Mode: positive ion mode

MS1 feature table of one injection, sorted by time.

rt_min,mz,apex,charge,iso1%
16.73,378.312,3.1e1,-,-
16.74,584.500,9.4e1,-,-
16.74,537.510,8.8e1,-,-
16.74,464.411,8.1e1,-,-
16.74,663.481,7.9e1,1,43
16.74,555.459,7.8e1,-,-
16.74,650.659,7.3e1,-,-
16.74,448.390,6.1e1,-,-
16.74,638.659,5.4e1,-,-
16.74,457.357,5.3e1,-,-
16.74,569.588,5.0e1,-,-
16.74,634.617,1.1e2,-,-
16.74,702.542,9.6e1,-,-
16.74,473.366,9.3e1,-,-
16.74,533.477,8.6e1,-,-
16.74,558.479,8.1e1,-,-
16.74,746.576,6.8e1,-,-
16.74,502.416,6.1e1,-,-
16.74,707.495,5.9e1,-,-
16.74,740.645,5.5e1,-,-
16.74,697.579,5.1e1,-,-
16.75,543.441,1.0e2,-,-
16.75,565.540,9.1e1,-,-
16.75,510.495,8.5e1,-,-
16.75,433.346,5.6e1,-,-
16.75,926.273,4.8e1,-,-
16.75,406.348,4.6e1,-,-
16.76,563.521,9.6e1,-,-
16.76,466.415,7.9e1,-,-
16.76,624.638,6.0e1,-,-
16.76,526.532,6.0e1,-,-
16.76,581.588,5.9e1,-,-
16.76,690.674,5.7e1,-,-
16.76,672.635,4.5e1,-,-
16.76,597.620,4.2e1,-,-
16.76,416.315,4.0e1,-,-
16.76,182.192,3.3e1,-,-
16.77,561.497,1.1e2,-,-
16.77,596.608,7.8e1,-,-
16.77,489.417,7.8e1,-,-
16.77,644.613,7.7e1,-,-
16.77,925.280,4.4e1,-,-
16.77,420.367,3.8e1,-,-
16.78,700.578,1.2e2,-,-
16.78,487.378,9.9e1,-,-
16.78,530.442,8.4e1,-,-
16.78,660.637,7.5e1,-,-
16.78,489.339,7.2e1,-,-
16.78,630.483,6.4e1,-,-
16.78,696.611,4.9e1,-,-
16.78,409.359,4.6e1,-,-
16.78,402.301,4.6e1,-,-
16.78,457.346,4.0e1,-,-
16.78,352.308,3.9e1,-,-
16.79,559.480,9.6e1,-,-
16.79,513.422,8.0e1,-,-
16.79,504.444,7.6e1,-,-
16.79,660.510,5.8e1,-,-
16.79,414.281,5.8e1,-,-
16.79,368.307,5.7e1,-,-
16.79,927.267,3.5e1,-,-
16.79,611.646,3.0e1,-,-
16.79,452.401,1.0e2,-,-
16.79,751.560,6.8e1,-,-
16.79,533.371,6.4e1,-,-
16.79,643.544,6.3e1,-,-
16.79,675.626,6.1e1,-,-
16.79,678.681,5.4e1,-,-
16.79,924.278,5.4e1,-,-
16.79,407.341,5.0e1,-,-
16.79,434.374,4.5e1,-,-
16.79,715.579,4.3e1,-,-
16.79,789.633,4.1e1,-,-
16.79,251.188,3.0e1,-,-
16.80,532.474,9.3e1,-,-
16.80,650.647,8.3e1,-,-
16.80,664.646,7.7e1,-,-
16.80,367.316,5.8e1,-,-
16.80,747.575,5.8e1,-,-
16.81,371.302,1.1e2,-,-
16.81,639.540,6.9e1,-,-
16.81,674.649,6.7e1,-,-
16.81,411.365,6.5e1,-,-
16.81,516.442,5.9e1,-,-
16.81,716.561,5.6e1,-,-
16.81,833.245,4.7e1,-,-
16.81,442.354,3.9e1,-,-
16.82,479.426,9.3e1,-,-
16.82,622.632,9.2e1,-,-
16.82,629.546,8.5e1,-,-
16.82,701.590,8.0e1,-,-
16.82,544.476,6.7e1,-,-
16.82,381.326,5.5e1,-,-
16.82,497.481,4.8e1,-,-
16.82,359.246,3.4e1,-,-
16.82,413.389,2.8e1,-,-
16.83,522.491,1.1e2,-,-
16.83,455.395,9.3e1,-,-
16.83,451.390,9.1e1,-,-
16.83,425.377,8.1e1,-,-
16.83,394.343,7.7e1,-,-
16.83,217.106,7.2e1,-,-
16.83,511.498,6.4e1,-,-
16.83,402.293,6.2e1,-,-
16.83,397.341,6.2e1,-,-
16.83,462.397,5.9e1,-,-
16.83,672.648,4.9e1,-,-
16.83,760.587,4.5e1,-,-
16.83,505.329,3.3e1,-,-
16.84,503.420,1.1e2,-,-
16.84,535.484,1.0e2,-,-
16.84,466.425,8.5e1,-,-
16.84,473.374,8.2e1,-,-
16.84,429.319,6.8e1,-,-
16.84,688.667,6.4e1,-,-
16.84,742.625,4.3e1,-,-
16.84,215.124,3.6e1,-,-
16.84,195.124,3.4e1,-,-
16.85,574.526,1.1e2,-,-
16.85,517.442,1.0e2,-,-
16.85,481.438,9.7e1,-,-
16.85,499.404,9.4e1,-,-
16.85,501.408,9.2e1,-,-
16.85,540.541,8.9e1,-,-
16.85,515.419,7.3e1,-,-
16.85,448.370,6.2e1,-,-
16.85,447.355,1.1e2,-,-
16.85,546.494,9.7e1,-,-
16.85,509.475,8.3e1,-,-
16.85,641.550,7.1e1,-,-
16.85,518.467,7.0e1,-,-
16.85,352.306,4.1e1,-,-
16.85,389.286,3.8e1,-,-
16.85,716.707,2.9e1,-,-
16.85,182.187,2.8e1,-,-
16.86,508.478,1.1e2,-,-
16.86,569.471,1.0e2,-,-
16.86,648.637,9.4e1,-,-
16.86,368.312,5.7e1,-,-
16.86,500.403,5.1e1,-,-
16.87,587.493,1.1e2,-,-
16.87,313.239,6.1e1,-,-
16.87,414.272,3.9e1,-,-
16.88,601.503,1.1e2,-,-
16.88,480.427,1.1e2,-,-
16.88,636.629,9.3e1,-,-
16.88,506.455,9.0e1,-,-
16.88,568.585,8.8e1,-,-
16.88,599.518,8.0e1,-,-
16.88,492.443,7.5e1,-,-
16.88,429.313,6.3e1,-,-
16.88,790.608,5.2e1,-,-
16.88,692.706,5.1e1,-,-
16.88,619.452,4.5e1,-,-
16.88,834.255,4.4e1,-,-
16.88,734.599,4.0e1,-,-
16.89,613.510,1.1e2,-,-
16.89,507.456,1.1e2,-,-
16.89,602.548,1.1e2,-,-
16.89,523.490,1.0e2,-,-
16.89,371.293,9.6e1,-,-
16.89,450.402,8.6e1,-,-
16.89,641.534,8.0e1,-,-
16.89,630.590,8.0e1,-,-
16.89,405.319,6.5e1,-,-
16.89,726.633,6.3e1,-,-
16.89,402.297,5.6e1,-,-
16.89,419.332,5.0e1,-,-
16.89,359.239,4.3e1,-,-
16.89,702.697,4.2e1,-,-
16.89,791.600,3.7e1,-,-
16.89,427.395,3.6e1,-,-
16.90,510.490,9.5e1,-,-
16.90,354.291,6.1e1,-,-
16.90,472.374,4.4e1,-,-
16.90,717.560,4.4e1,-,-
16.90,527.433,1.0e2,-,-
16.90,493.436,9.5e1,-,-
16.90,466.421,8.7e1,-,-
16.90,640.549,8.5e1,-,-
16.90,504.439,7.8e1,-,-
16.90,478.428,7.4e1,-,-
16.90,624.651,6.7e1,-,-
16.90,407.339,5.5e1,-,-
16.90,426.389,5.1e1,-,-
16.90,448.393,4.5e1,-,-
16.90,431.330,4.0e1,-,-
16.90,412.378,3.5e1,-,-
16.91,535.483,1.0e2,-,-
16.91,701.586,8.6e1,-,-
16.91,443.338,8.3e1,-,-
16.91,627.533,7.8e1,-,-
16.91,439.388,7.3e1,-,-
16.91,696.609,6.1e1,-,-
16.91,511.490,5.9e1,-,-
16.91,687.568,5.1e1,-,-
16.91,751.520,4.7e1,-,-
16.91,511.387,3.6e1,-,-
16.92,608.611,1.1e2,-,-
16.92,850.263,1.1e2,1,84
